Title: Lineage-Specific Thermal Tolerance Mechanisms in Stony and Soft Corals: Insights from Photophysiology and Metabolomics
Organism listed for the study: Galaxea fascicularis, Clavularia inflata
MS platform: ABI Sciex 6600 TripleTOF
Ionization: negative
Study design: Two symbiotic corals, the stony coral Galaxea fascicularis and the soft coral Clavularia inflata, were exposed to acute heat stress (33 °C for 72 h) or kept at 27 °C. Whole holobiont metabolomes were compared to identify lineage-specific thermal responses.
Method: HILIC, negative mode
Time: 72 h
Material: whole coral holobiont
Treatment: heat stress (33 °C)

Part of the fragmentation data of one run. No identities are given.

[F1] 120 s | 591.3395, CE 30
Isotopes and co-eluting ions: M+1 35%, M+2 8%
++++ (above 60% of base peak)	564.3254
+++ (25-60%)	591.3400
++ (5-25%)	532.3045
+ (below 5%)	514.2950

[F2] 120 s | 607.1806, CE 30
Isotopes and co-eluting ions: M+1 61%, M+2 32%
++++ (above 60% of base peak)	531.1655
++ (5-25%)	503.1777 563.1928
+ (below 5%)	591.3445

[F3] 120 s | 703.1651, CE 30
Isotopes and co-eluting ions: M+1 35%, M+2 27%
++++ (above 60% of base peak)	531.1676 607.1733
+++ (25-60%)	629.4154
++ (5-25%)	531.1367 563.1819 596.3011 703.1694

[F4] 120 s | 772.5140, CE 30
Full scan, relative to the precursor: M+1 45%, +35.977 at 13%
++++ (above 60% of base peak)	772.5144
++ (5-25%)	325.1981 712.5362
+ (below 5%)	293.1790 698.5256 712.5153

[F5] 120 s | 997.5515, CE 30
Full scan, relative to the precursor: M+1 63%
++++ (above 60% of base peak)	997.5565
+ (below 5%)	172.0042 937.5377 937.5699 937.6190

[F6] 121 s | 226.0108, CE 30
++++ (above 60% of base peak)	94.0675 102.0216
+++ (25-60%)	61.9894 83.0123 142.9964
++ (5-25%)	40.0192 59.0118

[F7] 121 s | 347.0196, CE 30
++++ (above 60% of base peak)	112.0399 157.9878 174.0007 248.9784
+++ (25-60%)	123.0914 159.9859 172.0019 172.0122
++ (5-25%)	59.0160 79.9580 84.9903 99.0066 114.9353 174.0146

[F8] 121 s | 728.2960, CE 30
++++ (above 60% of base peak)	555.2803

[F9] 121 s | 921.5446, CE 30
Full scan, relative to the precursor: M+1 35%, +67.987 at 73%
++++ (above 60% of base peak)	748.5323
+++ (25-60%)	748.5031 903.5355
++ (5-25%)	903.5660

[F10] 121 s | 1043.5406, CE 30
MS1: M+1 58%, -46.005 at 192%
++++ (above 60% of base peak)	1043.5371
+ (below 5%)	327.2344 655.3210 921.5338 958.5698 983.5376

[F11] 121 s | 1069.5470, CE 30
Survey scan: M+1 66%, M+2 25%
++++ (above 60% of base peak)	1069.5566
+ (below 5%)	1043.5521

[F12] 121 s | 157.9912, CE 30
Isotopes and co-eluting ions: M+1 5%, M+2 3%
++++ (above 60% of base peak)	79.9585
+++ (25-60%)	94.0300 157.9876
+ (below 5%)	61.9922

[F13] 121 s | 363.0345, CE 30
++++ (above 60% of base peak)	172.0058
+++ (25-60%)	79.9570 190.0154
++ (5-25%)	94.9803 102.0166 157.9948

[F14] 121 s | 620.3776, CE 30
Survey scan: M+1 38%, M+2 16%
++++ (above 60% of base peak)	327.2323 546.3412
++ (5-25%)	218.0999 283.2430 593.3571
+ (below 5%)	59.0140 236.1132

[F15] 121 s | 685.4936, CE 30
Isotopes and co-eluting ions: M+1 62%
++++ (above 60% of base peak)	685.4935
++ (5-25%)	578.2378
+ (below 5%)	61.9929 253.2128 327.2308 481.4183 578.2798 620.4356

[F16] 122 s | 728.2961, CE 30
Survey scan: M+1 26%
++++ (above 60% of base peak)	555.2816

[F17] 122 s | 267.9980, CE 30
++++ (above 60% of base peak)	79.9595 94.9800
++ (5-25%)	61.9883 87.0055

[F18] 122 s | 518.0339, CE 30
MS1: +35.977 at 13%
++++ (above 60% of base peak)	345.0169
+++ (25-60%)	172.0074
++ (5-25%)	157.9913 265.0607 403.2693
+ (below 5%)	455.3173

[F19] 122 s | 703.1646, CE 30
++++ (above 60% of base peak)	531.1625 629.4230
+++ (25-60%)	607.1716
++ (5-25%)	94.9808 345.0186 365.3274 409.2857 410.3230 607.2024 703.1581
+ (below 5%)	275.1978

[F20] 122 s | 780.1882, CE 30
++++ (above 60% of base peak)	607.1771
+++ (25-60%)	531.1561
++ (5-25%)	157.9905 303.2369 331.2596 563.1907 607.2198 607.3072 609.1743 706.5304 730.5726
+ (below 5%)	253.2162 778.0958

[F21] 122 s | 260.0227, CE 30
++++ (above 60% of base peak)	87.0099
+++ (25-60%)	157.9910 239.9932 242.8604
++ (5-25%)	240.2754 240.9158 241.1086 241.7900

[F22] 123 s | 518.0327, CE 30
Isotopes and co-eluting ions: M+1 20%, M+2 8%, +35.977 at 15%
++++ (above 60% of base peak)	345.0195
+++ (25-60%)	172.0070 265.0659
++ (5-25%)	157.9900 492.3151

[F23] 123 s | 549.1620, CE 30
++++ (above 60% of base peak)	126.0559 376.1514 464.3080
+++ (25-60%)	61.9889 148.0121 157.9895 332.1409
++ (5-25%)	253.2130 332.1588

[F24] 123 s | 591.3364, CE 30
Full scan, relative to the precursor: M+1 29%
++++ (above 60% of base peak)	564.3289
+++ (25-60%)	591.3434
++ (5-25%)	393.2383 514.2837
+ (below 5%)	532.3104

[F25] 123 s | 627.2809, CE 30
++++ (above 60% of base peak)	627.2812
+ (below 5%)	327.2391 328.2369 436.2817 533.1675 533.1979 551.1719 551.2081 553.3038 565.2025 600.3929

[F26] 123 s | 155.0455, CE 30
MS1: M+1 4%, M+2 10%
++++ (above 60% of base peak)	59.0148
+ (below 5%)	76.9707

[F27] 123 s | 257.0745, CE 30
++++ (above 60% of base peak)	79.9554
+++ (25-60%)	40.0205 172.0085
++ (5-25%)	59.0142 83.0514 156.9849

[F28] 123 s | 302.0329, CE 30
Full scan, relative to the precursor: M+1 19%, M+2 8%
++++ (above 60% of base peak)	129.0598
+++ (25-60%)	57.0340 129.0511

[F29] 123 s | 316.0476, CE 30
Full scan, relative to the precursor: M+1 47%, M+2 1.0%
++++ (above 60% of base peak)	172.0087
+++ (25-60%)	79.9575 157.9903
++ (5-25%)	59.0118 61.9867 80.9635 81.0380 97.0304 202.0123 238.0135 242.0111

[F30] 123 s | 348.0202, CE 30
++++ (above 60% of base peak)	129.0177 172.0013
+++ (25-60%)	79.9580 81.9546 87.0074 175.0560
++ (5-25%)	44.9978 57.0383 59.0126 61.9933 72.9931 85.0309 157.9922 173.0168

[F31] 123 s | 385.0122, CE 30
++++ (above 60% of base peak)	148.0059 156.0694 157.9926 187.9993 190.0205 354.9570
+++ (25-60%)	112.0152 149.0457 172.0035 174.0213 211.9982
++ (5-25%)	61.9911 70.0314 79.9606

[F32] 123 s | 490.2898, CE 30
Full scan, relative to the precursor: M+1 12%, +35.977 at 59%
++++ (above 60% of base peak)	490.2950
++ (5-25%)	78.9589 196.0389 401.2473
+ (below 5%)	61.9883 153.0052 172.0103 310.1338

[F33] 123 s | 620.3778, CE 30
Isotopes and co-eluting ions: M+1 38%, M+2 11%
++++ (above 60% of base peak)	327.2325 546.3419
+++ (25-60%)	283.2431
++ (5-25%)	218.1043 620.3799
+ (below 5%)	236.1135 593.3591

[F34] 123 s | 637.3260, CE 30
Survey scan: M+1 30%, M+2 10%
++++ (above 60% of base peak)	464.3127
++ (5-25%)	555.2878 557.2353

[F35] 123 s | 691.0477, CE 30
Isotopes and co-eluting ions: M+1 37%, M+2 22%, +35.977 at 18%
++++ (above 60% of base peak)	345.0190
++ (5-25%)	172.0002 464.3017 464.3171 609.2386
+ (below 5%)	265.0605

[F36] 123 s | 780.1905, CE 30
++++ (above 60% of base peak)	531.1671 607.1824
+++ (25-60%)	157.9882 730.5644
++ (5-25%)	255.2356 331.2643 607.1548 607.2080 659.5152

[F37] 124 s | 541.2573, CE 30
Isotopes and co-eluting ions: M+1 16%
++++ (above 60% of base peak)	305.1733
+++ (25-60%)	253.0939 287.1726
++ (5-25%)	140.0109 179.0563 304.2027 346.0240
+ (below 5%)	172.0117

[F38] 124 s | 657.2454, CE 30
++++ (above 60% of base peak)	577.2405

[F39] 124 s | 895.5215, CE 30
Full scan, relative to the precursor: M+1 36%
++++ (above 60% of base peak)	722.5106

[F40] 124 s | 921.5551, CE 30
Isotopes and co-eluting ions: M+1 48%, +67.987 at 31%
++++ (above 60% of base peak)	921.5624
+++ (25-60%)	748.5266
++ (5-25%)	903.5518

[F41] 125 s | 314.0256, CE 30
++++ (above 60% of base peak)	59.0151
+++ (25-60%)	141.0202
++ (5-25%)	79.9596

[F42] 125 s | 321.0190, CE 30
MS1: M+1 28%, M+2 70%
++++ (above 60% of base peak)	70.0289 148.0069
+++ (25-60%)	120.0122
++ (5-25%)	61.9897 83.0532 147.9819 175.0068

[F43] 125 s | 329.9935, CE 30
++++ (above 60% of base peak)	61.9884
++ (5-25%)	79.9552 157.1316 172.0148

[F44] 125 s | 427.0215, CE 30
++++ (above 60% of base peak)	157.9918 345.0306
+++ (25-60%)	59.0165 172.0137 345.0107
++ (5-25%)	61.9875 172.0029

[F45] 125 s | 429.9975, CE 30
++++ (above 60% of base peak)	172.0065
+++ (25-60%)	61.9904 345.0211
++ (5-25%)	59.0151

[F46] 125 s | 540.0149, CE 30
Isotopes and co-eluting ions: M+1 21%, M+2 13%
++++ (above 60% of base peak)	157.9859 172.0058 266.1519 286.1409 367.2557
+++ (25-60%)	148.0058 367.1965

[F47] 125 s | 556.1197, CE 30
++++ (above 60% of base peak)	157.9942

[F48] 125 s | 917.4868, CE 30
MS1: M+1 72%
++++ (above 60% of base peak)	556.2805
+++ (25-60%)	744.4722 744.4971
++ (5-25%)	148.0058 744.4484 744.5546 917.4732 917.4972

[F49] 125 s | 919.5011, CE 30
++++ (above 60% of base peak)	746.5073
+++ (25-60%)	892.5789
++ (5-25%)	146.9611

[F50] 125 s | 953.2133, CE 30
++++ (above 60% of base peak)	345.0185
+++ (25-60%)	345.0318 695.3437 780.5498 780.5988
++ (5-25%)	157.9877 158.0003

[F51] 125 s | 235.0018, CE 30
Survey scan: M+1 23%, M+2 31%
++++ (above 60% of base peak)	61.9890

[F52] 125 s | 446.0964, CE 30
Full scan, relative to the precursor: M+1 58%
++++ (above 60% of base peak)	148.0072
+++ (25-60%)	61.9893
++ (5-25%)	70.0304 123.0442 196.0524

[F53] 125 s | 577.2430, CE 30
++++ (above 60% of base peak)	577.2484
+++ (25-60%)	339.0843 462.2913 513.2449 550.3210
++ (5-25%)	255.2271 299.0331 339.0694 346.0177 486.2321 503.3789 550.2943 550.3666
+ (below 5%)	253.0957

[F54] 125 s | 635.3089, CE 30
++++ (above 60% of base peak)	462.2969 608.3569
+++ (25-60%)	576.3330
+ (below 5%)	462.3248

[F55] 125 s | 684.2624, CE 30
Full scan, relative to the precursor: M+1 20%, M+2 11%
++++ (above 60% of base peak)	577.2440

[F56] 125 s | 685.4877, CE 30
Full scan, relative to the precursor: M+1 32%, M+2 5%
++++ (above 60% of base peak)	685.4954
++ (5-25%)	578.2461
+ (below 5%)	482.4173 514.2526 577.2378 578.2680

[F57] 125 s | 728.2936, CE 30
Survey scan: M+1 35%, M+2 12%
++++ (above 60% of base peak)	555.2827

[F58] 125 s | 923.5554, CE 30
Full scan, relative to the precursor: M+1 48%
++++ (above 60% of base peak)	750.5421
++ (5-25%)	923.5582
+ (below 5%)	555.2880 749.5372

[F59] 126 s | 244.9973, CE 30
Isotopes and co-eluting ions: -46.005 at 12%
++++ (above 60% of base peak)	59.0143
+++ (25-60%)	140.0108
++ (5-25%)	61.9894 185.0383

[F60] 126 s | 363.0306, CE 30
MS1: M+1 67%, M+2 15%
++++ (above 60% of base peak)	172.0063 190.0198
+++ (25-60%)	79.9574
++ (5-25%)	59.0158 61.9874 80.9660 135.0438 137.0603 157.9934
